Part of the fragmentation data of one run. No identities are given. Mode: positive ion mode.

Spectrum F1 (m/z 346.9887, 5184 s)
m/z	相対強度
161.0286	88
187.0336	154
193.0250	121
203.1158	107
209.1240	54
219.1477	122
235.1895	105
259.0897	80
262.1805	152
265.0094	182
286.3331	83
287.1787	456
288.9476	258
301.2585	78
303.2145	149
304.1471	99
305.1419	155
306.1094	71
311.2280	70
317.1203	68
319.3412	124
329.3204	999

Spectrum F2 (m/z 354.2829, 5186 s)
m/z	相対強度
103.0228	999
175.1183	523
269.0433	28
292.2114	25
294.2337	87
295.1731	25
296.2731	48
318.2906	26
336.3643	258
337.3693	276

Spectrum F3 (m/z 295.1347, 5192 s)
m/z	相対強度
123.0905	80
149.1002	42
165.1157	52
177.1909	44
178.9716	216
181.0838	71
207.1982	76
221.1403	139
223.2664	50
233.1455	42
235.0893	236
236.1077	71
237.0992	278
238.2234	50
249.2954	78
250.1964	39
251.0865	49
252.2325	51
253.1723	93
259.2848	94
277.1964	999
278.1473	173

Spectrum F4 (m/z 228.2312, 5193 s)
m/z	相対強度
58.0575	53
88.0691	83
102.0427	78
114.1174	55
126.0411	44
128.0034	577
167.0780	52
167.9500	759
168.8960	86
170.1095	418
175.1206	45
182.1992	65
184.0507	56
185.0536	98
187.0024	187
187.9717	40
192.1414	165
193.0891	148
198.1429	40
200.1100	67
210.0808	999
211.0063	606

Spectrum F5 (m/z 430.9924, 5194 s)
m/z	相対強度
90.0144	29
98.9838	999
104.9920	679
184.9861	44
186.9954	33
208.9530	425
210.9499	211
236.9609	27
301.8275	32
311.2938	884
312.2970	135
316.9214	40
318.9192	39
320.9203	59
343.0157	100
345.0783	27
357.7043	28
357.7458	41
397.3223	27
413.3324	35

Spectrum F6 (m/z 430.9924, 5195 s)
m/z	相対強度
104.9526	196
208.9511	87
237.0965	235
259.1215	103
311.2969	999
312.3278	286
318.9178	501
320.9074	759
327.3881	71
341.9821	73
343.1540	218
346.1389	134
349.0103	432
357.3264	94
370.2707	76
371.2196	254
373.1700	231
387.3436	82
389.1800	81
412.3869	151
413.3252	708
414.2835	113

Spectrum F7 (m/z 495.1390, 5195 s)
m/z	相対強度
259.0645	999
383.1399	99
439.2025	349

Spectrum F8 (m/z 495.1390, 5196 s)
m/z	相対強度
259.0471	999
383.2663	48
410.1949	43
413.3537	73
435.2730	111
437.2102	37
439.2762	791
476.4661	83
477.4561	186
478.3934	21

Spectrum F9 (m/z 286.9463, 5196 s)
m/z	相対強度
104.9921	999
177.0673	176
205.0461	40
213.1105	26

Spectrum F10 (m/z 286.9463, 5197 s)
m/z	相対強度
104.9789	999
123.1114	39
141.0763	36
157.0802	30
159.1075	32
177.0699	68
182.9711	23
185.0605	25
186.9623	46
205.0240	108
213.1214	41
227.1669	219
228.2536	90
228.9768	183
241.2004	61
243.1189	68
244.1178	60
245.1391	166
259.2537	64
268.3075	92
269.2488	379
270.2360	102

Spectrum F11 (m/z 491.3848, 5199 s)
m/z	相対強度
270.1824	73
305.2938	52
309.1353	53
327.1390	66
403.3059	79
406.0854	93
406.9911	80
409.0706	348
417.3246	63
429.2637	99
431.2199	426
432.4404	80
433.3098	212
435.4155	62
445.3182	57
447.3923	108
449.4353	66
455.3506	70
473.4273	999
474.3732	221
482.5222	69
483.3584	53

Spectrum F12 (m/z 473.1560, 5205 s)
m/z	相対強度
94.8898	46
103.0746	98
104.9920	131
116.9680	168
127.9575	40
135.1159	49
195.0357	999
195.0987	60
197.0802	60
227.0409	57
237.0832	220
242.8106	44
253.1391	70
267.1182	55
283.2253	43
296.9403	149
305.0936	177
319.1071	62
320.9692	70
361.1562	682
417.2177	680
445.7817	42

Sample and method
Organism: Homo sapiens
Acquired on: LTQ Orbitrap Velos
Preparation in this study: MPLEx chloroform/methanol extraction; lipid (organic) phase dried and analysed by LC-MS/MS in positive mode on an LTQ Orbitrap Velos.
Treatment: MERS-CoV delta35 mutant infection
Material: Calu-3 2B4 cells
Time: 3 hours
Method: lipidomics, positive mode
Title: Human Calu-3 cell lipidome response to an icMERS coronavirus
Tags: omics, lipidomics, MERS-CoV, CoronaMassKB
